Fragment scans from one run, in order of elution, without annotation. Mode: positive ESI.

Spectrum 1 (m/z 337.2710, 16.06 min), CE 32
99.0631, 100; 202.8737, 23; 290.9630, 23; 218.8678, 18; 272.9526, 17; 81.0522, 16; 263.2559, 16; 63.0416, 12; 220.8857, 9; 201.8667, 9; 185.1781, 8

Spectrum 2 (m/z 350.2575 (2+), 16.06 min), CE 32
112.0282, 100; 231.1430, 69; 350.2585, 52; 223.0490, 19; 131.0017, 16; 231.6445, 12; 295.1942, 11; 387.2412, 9; 313.2051, 8; 57.0702, 7; 71.0857, 6; 112.5296, 5; 95.0855, 4

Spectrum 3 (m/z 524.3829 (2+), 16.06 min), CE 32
359.2446, 100; 240.1292, 83; 241.0217, 61; 359.7451, 47; 405.2159, 37; 95.0856, 33; 239.2365, 29; 403.2137, 29; 240.6311, 25; 479.2480, 22; 208.9957, 22; 461.2417, 22; 85.1015, 20; 358.7461, 20; 239.0213, 18; 109.1014, 17; 404.2180, 17; 81.0703, 17

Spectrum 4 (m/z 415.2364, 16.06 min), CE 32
313.2050, 100; 295.1943, 63; 369.2302, 17; 331.2161, 12; 176.9919, 10; 327.2229, 6; 112.9912, 4; 131.0016, 4

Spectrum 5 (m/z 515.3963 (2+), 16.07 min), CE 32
350.2575, 100; 112.0281, 57; 231.1430, 45; 350.7590, 34; 223.0487, 13; 131.0020, 8; 231.6452, 6; 313.2043, 6; 387.2441, 6; 295.1941, 5

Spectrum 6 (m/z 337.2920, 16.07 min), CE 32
99.0629, 100; 218.8674, 49; 202.8738, 36; 290.9633, 32; 220.8844, 32; 308.9779, 24; 263.2570, 22; 81.0519, 20; 208.8845, 13; 219.8712, 12; 67.9346, 12; 201.8647, 11; 272.9524, 10; 190.8738, 8

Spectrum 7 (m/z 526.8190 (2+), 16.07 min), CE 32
478.3290, 100; 184.0734, 49; 361.6798, 31; 263.0427, 31; 479.3328, 28; 261.0417, 27; 313.2744, 25; 86.0966, 22; 264.0429, 15; 722.3586, 14; 158.9951, 13; 104.1075, 13; 174.9903, 11; 245.0313, 11; 243.0304, 9; 239.2375, 9; 262.0448, 9; 362.1841, 8

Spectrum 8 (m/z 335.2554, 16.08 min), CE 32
335.2561, 100; 302.8203, 1; 303.1448, 1; 200.8748, 1; 302.7523, 1; 91.0547, 1; 288.9678, 1; 100.9559, 1

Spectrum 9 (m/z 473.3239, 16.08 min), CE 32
473.3244, 100; 52.5879, 3; 52.5943, 1

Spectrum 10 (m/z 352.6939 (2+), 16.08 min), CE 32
529.9501, 100; 55.4879, 91; 67.5701, 87

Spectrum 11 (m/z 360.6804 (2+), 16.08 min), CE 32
261.0429, 100; 478.3322, 96; 243.0221, 54; 184.0731, 38; 57.0703, 34; 260.0455, 32; 86.0968, 31; 71.0858, 27; 95.0857, 26; 104.1071, 21; 407.2172, 21; 241.1308, 20; 229.0923, 18; 163.0152, 16; 419.2586, 16; 81.0700, 15; 479.3298, 15; 210.9919, 14

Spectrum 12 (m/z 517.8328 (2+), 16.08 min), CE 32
478.3293, 100; 245.0690, 90; 352.6906, 43; 459.2429, 35; 104.1072, 35; 227.0594, 32; 86.0962, 23; 263.0821, 23; 479.3279, 20; 184.0737, 18; 457.1776, 13; 457.3099, 11; 163.0165, 10; 209.0489, 10; 221.9608, 9; 353.1954, 8; 87.6025, 6; 78.9637, 6

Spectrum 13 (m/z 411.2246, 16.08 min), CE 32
80.9478, 100; 184.0741, 14; 302.7797, 12

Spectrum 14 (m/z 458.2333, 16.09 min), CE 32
416.2266, 100; 426.2290, 84; 302.1440, 68; 398.2141, 65; 302.8077, 61; 205.9875, 58; 301.1434, 41; 62.9149, 40; 80.9487, 40

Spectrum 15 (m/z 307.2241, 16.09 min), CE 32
220.8833, 100; 202.8741, 55; 218.8691, 54; 222.8830, 40; 240.1003, 37; 206.8880, 33; 204.8728, 32; 221.8798, 30; 278.8518, 26; 242.9054, 24; 219.8718, 24; 67.9350, 23; 203.8775, 21; 292.9627, 19; 51.9400, 19; 302.8267, 18; 216.8905, 18; 238.9267, 14

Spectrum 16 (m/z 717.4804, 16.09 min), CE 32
658.3345, 100; 534.3498, 100; 184.0730, 69

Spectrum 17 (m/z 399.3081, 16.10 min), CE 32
399.3087, 100; 161.0305, 1

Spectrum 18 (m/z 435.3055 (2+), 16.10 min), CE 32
184.0734, 100; 425.8012, 36; 264.2683, 23; 426.3018, 16; 426.8004, 15; 86.0965, 12; 256.0020, 11; 265.2718, 5; 125.0000, 5

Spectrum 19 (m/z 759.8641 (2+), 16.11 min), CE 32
598.8907, 100; 184.0735, 32; 599.8915, 31; 439.9151, 28; 757.8682, 20; 596.8955, 16; 405.8734, 12; 453.9302, 11; 920.8383, 11; 435.9209, 10; 597.8992, 9; 291.8059, 7; 600.8915, 7; 584.9000, 6; 440.9160, 6; 307.8013, 6; 437.9141, 5; 612.8948, 5

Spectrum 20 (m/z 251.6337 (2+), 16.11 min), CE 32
459.2187, 100; 441.2074, 83; 136.9307, 48; 154.9420, 42; 173.0106, 40; 98.9844, 38; 172.9553, 22; 161.0100, 17; 460.2165, 17; 195.9464, 17; 99.0801, 14; 442.2160, 12; 213.9550, 11; 219.0159, 10; 142.9998, 10; 210.9677, 10; 195.9109, 9; 153.0703, 9

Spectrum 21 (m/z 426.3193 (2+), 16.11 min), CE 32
426.3238, 100; 417.3127, 26; 264.2679, 22; 184.0735, 15; 180.9574, 12; 417.8158, 12; 86.0966, 10; 162.9466, 9; 240.0311, 8; 198.9682, 7; 129.5258, 5; 243.6403, 4; 265.2730, 4; 104.1072, 3; 258.0432, 3; 256.0065, 3; 67.0549, 2; 366.2004, 2

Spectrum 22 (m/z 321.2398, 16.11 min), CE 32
306.9379, 100; 204.8734, 89; 222.8835, 84; 206.8894, 73; 220.8699, 68; 289.1827, 41; 163.0050, 32; 175.0066, 30; 221.8798, 29; 230.2020, 24; 218.8784, 23; 240.0974, 22; 118.9797, 20

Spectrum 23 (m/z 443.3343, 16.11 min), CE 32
176.9923, 100; 120.9662, 12; 363.2868, 11

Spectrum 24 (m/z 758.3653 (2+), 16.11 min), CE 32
184.0734, 100; 598.8913, 94; 596.8967, 45; 599.8917, 34; 439.9156, 25; 220.0374, 25; 917.8372, 18; 455.3361, 14; 918.8387, 13; 405.8730, 13; 453.9317, 12; 916.8417, 12; 437.9205, 11; 597.9070, 11; 755.8753, 11; 435.9227, 10; 612.9046, 9; 600.8833, 9

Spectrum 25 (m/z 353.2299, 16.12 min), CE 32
245.0481, 100; 95.7892, 70

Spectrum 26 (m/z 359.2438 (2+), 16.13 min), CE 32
266.9817, 100; 199.3505, 56

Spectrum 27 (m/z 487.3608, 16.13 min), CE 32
487.3629, 100; 444.2563, 21; 176.9924, 6; 443.2541, 3; 146.9817, 2; 426.2453, 2; 341.3063, 1; 145.9998, 1; 120.9659, 1; 177.9969, 1

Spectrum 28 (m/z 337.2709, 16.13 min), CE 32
337.2741, 100; 218.8682, 28; 308.9764, 20; 220.8840, 20; 202.8733, 19; 290.9644, 17; 208.8854, 6; 67.9351, 6; 201.8677, 6; 219.8746, 6; 258.8674, 6; 242.9071, 5; 203.8807, 4; 234.9012, 4; 216.8918, 4; 51.9404, 4; 248.8777, 3; 230.8691, 3

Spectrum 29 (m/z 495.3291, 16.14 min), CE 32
495.3314, 100; 437.2043, 14; 354.3076, 7; 453.8950, 5; 228.9422, 2; 55.0335, 2; 467.9126, 2; 184.0735, 2; 449.1963, 2; 303.8134, 1; 104.1068, 1; 435.2827, 1

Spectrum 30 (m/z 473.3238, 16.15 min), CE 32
473.3274, 100; 394.8462, 2; 95.0865, 2

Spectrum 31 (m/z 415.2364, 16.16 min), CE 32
313.2049, 100; 295.1944, 53; 369.2307, 17; 176.9927, 14; 331.2151, 13; 327.2247, 7

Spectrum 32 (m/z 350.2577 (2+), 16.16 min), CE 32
350.2577, 100; 231.1429, 50; 112.0281, 34; 313.2035, 28; 131.0017, 22; 295.1943, 18; 223.0489, 18; 387.2415, 17; 57.0701, 15; 71.0856, 12; 149.0121, 11; 231.6446, 9; 85.1012, 9; 95.0856, 8; 81.0700, 4; 313.2740, 4; 109.1014, 4; 83.0855, 3

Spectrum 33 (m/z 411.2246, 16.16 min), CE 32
80.9479, 100; 379.2610, 4

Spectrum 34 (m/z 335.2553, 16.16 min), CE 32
303.1386, 100; 81.0703, 46; 220.8683, 42; 91.0541, 41; 317.2885, 37; 275.2743, 35; 246.2691, 33; 109.1008, 31; 83.0856, 30; 147.1497, 28

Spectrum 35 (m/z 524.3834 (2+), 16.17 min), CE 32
313.2733, 100; 95.0855, 51; 405.2145, 50; 239.2369, 45; 359.2440, 40; 109.1013, 31; 479.2509, 31; 85.1012, 31; 387.2037, 29; 81.0699, 29; 240.1293, 28; 241.0216, 24; 83.0855, 24; 314.2764, 22; 461.2409, 20; 403.2140, 18; 123.1169, 18; 184.0735, 18

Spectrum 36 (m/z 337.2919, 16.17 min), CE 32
337.2923, 100; 99.0628, 8; 81.0523, 2; 263.2564, 1; 319.2828, 1; 63.0418, 1; 218.8669, 1

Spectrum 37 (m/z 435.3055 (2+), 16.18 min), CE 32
425.8015, 100; 184.0735, 100; 196.9752, 56; 313.2738, 49; 426.8003, 36; 264.2688, 36; 256.0032, 33; 426.3032, 31; 389.2014, 29; 168.9805, 17; 86.0964, 15; 152.9857, 15; 265.2715, 11; 195.9781, 11; 235.0275, 10; 249.0443, 9; 136.9541, 8; 333.1754, 8

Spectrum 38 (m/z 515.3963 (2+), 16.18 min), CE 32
350.2575, 100; 350.7592, 31; 231.1430, 20; 295.1940, 13; 112.0282, 11; 131.0016, 9; 387.2417, 8; 223.0487, 7; 313.2042, 6

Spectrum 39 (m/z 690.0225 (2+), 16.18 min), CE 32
359.2443, 100; 313.2736, 89; 405.2161, 44; 359.7453, 41; 239.2368, 39; 479.2513, 34; 387.2046, 28; 360.2432, 25; 95.0857, 25; 461.2412, 19; 406.2149, 18; 240.1294, 17; 109.1013, 17; 314.2766, 16; 241.0223, 16; 388.2043, 14; 184.0734, 14; 314.1675, 12

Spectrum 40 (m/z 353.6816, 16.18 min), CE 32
88.3105, 100; 339.8844, 49

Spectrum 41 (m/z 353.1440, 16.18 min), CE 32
88.3095, 100; 302.7769, 46

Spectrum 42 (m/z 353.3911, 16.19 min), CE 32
88.3103, 100; 59.9909, 51

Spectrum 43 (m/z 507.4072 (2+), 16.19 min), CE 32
342.2689, 100; 371.2643, 69; 342.7703, 37; 223.1542, 28; 207.0715, 20; 372.2670, 14; 313.2733, 9; 95.0855, 9; 71.0856, 9; 99.0553, 8; 104.0395, 8; 223.6561, 7; 85.1013, 6; 109.1016, 5; 239.2367, 5; 315.2401, 5; 333.2516, 5; 445.2961, 4

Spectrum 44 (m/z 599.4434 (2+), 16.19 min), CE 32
425.3008, 100; 434.3065, 67; 184.0735, 55; 425.8022, 39; 433.8075, 31; 424.8008, 29; 264.2686, 27; 256.0030, 27; 434.8086, 22; 313.2730, 12; 255.0057, 9; 86.0965, 9; 445.2991, 7; 237.9936, 7; 104.1066, 4

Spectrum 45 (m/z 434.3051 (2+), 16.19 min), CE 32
425.3006, 100; 195.9782, 69; 313.2737, 58; 388.2034, 52; 425.8014, 41; 256.0033, 38; 314.2775, 32; 184.0735, 29; 194.9798, 28; 264.2682, 26; 332.1762, 23; 167.9834, 22; 151.9882, 17; 416.3242, 16; 314.1676, 15; 424.8036, 15; 177.9674, 13; 196.9760, 11

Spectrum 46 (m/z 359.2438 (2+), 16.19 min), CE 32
405.2152, 100; 57.0701, 61; 71.0857, 60; 95.0857, 52; 313.2734, 48; 241.0220, 45; 85.1013, 41; 461.2430, 33; 387.2005, 32; 109.1015, 31; 81.0698, 31; 83.0857, 29; 406.2141, 26; 208.9948, 25; 479.2541, 24; 239.2381, 23; 166.9850, 21; 240.1291, 18

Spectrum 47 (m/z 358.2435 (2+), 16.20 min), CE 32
403.2144, 100; 57.0702, 46; 164.9847, 40; 95.0856, 39; 71.0855, 38; 329.1770, 37; 311.1675, 34; 402.2171, 34; 313.2740, 29; 85.1013, 28; 310.1689, 24; 109.1014, 22; 459.2407, 21; 385.2041, 20; 81.0700, 20; 328.1807, 18; 404.2164, 17; 83.0856, 17

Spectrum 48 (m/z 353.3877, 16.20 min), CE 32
259.4062, 100; 152.1530, 91; 111.9146, 80

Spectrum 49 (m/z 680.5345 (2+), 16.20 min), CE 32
184.0735, 100; 350.2574, 6; 298.3106, 6

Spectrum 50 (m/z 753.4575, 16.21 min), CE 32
184.9502, 100; 184.0737, 28; 313.2735, 27; 423.1800, 25; 182.9513, 11; 387.2015, 8; 166.9850, 8; 86.0964, 6; 405.2141, 6; 183.9510, 6; 164.9850, 5; 104.1072, 4

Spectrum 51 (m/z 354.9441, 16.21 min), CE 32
119.3680, 100; 62.0935, 91; 102.1446, 84

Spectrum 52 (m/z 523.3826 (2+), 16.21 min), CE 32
313.2750, 100; 311.1660, 72; 403.2135, 63; 239.2371, 52; 385.2003, 39; 329.1769, 39; 95.0853, 39; 357.7442, 27; 402.2175, 24; 109.1014, 22; 459.2438, 22; 85.1003, 22; 314.2772, 19; 146.9730, 19; 358.2542, 17; 310.1667, 17; 83.0855, 16; 477.2466, 15

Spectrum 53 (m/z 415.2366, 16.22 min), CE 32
313.2047, 100; 295.1942, 47; 176.9926, 22; 369.2311, 17; 331.2155, 12; 327.2249, 8

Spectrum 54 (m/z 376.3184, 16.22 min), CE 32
376.3206, 100; 348.4113, 3; 330.1802, 2; 278.9447, 2; 218.8703, 2; 65.9605, 1

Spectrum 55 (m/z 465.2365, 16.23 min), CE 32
313.2722, 100; 194.9800, 95; 387.2061, 64; 176.9937, 56; 433.2048, 35; 293.2998, 34; 166.9834, 27; 150.9894, 21; 311.3055, 21; 148.9731, 17; 134.9569, 16; 233.0260, 15; 302.7941, 14; 292.2922, 14; 415.1852, 13; 181.0498, 13; 126.0650, 12; 184.0714, 12

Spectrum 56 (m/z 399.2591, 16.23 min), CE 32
161.0293, 100; 353.3214, 12; 133.0344, 11; 95.0855, 8; 100.9403, 5; 313.2742, 5; 161.1340, 5; 333.2527, 5; 57.0702, 5; 176.9542, 5; 205.1935, 5; 80.9482, 4

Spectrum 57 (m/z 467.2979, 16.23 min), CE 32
313.2743, 100; 385.3064, 83; 196.9770, 80; 302.7926, 49; 389.2098, 34; 403.3243, 33; 349.2782, 33; 71.0851, 27; 169.1446, 27

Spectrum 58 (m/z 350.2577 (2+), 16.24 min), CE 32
322.9551, 100; 304.9420, 71; 202.8742, 58; 220.8839, 40; 218.8679, 40; 336.9506, 9; 258.8625, 8; 340.9627, 7; 240.1005, 7; 230.8674, 6; 274.9787, 6; 272.9849, 6; 286.9305, 6; 201.8656, 5; 81.6269, 5; 151.3372, 5

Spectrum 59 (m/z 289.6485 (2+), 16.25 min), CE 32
256.0035, 100; 106.0864, 83; 312.0302, 53; 57.0702, 50; 71.0855, 44; 88.0758, 42; 330.0403, 40; 289.6486, 33; 104.1072, 29; 107.0900, 28; 95.0859, 26; 85.1014, 26; 240.0988, 25; 149.5480, 21; 232.1089, 21; 252.9551, 20; 156.5189, 20; 271.2848, 18

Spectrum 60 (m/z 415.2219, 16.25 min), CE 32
415.2177, 100; 313.2044, 20; 176.9930, 16; 295.1961, 9; 369.2253, 3; 331.2113, 2; 89.0591, 1; 224.2159, 1

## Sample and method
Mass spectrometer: Thermo Q Exactive HF-X Orbitrap
Sample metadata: run type: pooled QC; material: Seminal plasma; chromatography: Reversed phase; Acquity UPLC HSS T3 C18 (100 x 2.1mm, 1.8um)
Title: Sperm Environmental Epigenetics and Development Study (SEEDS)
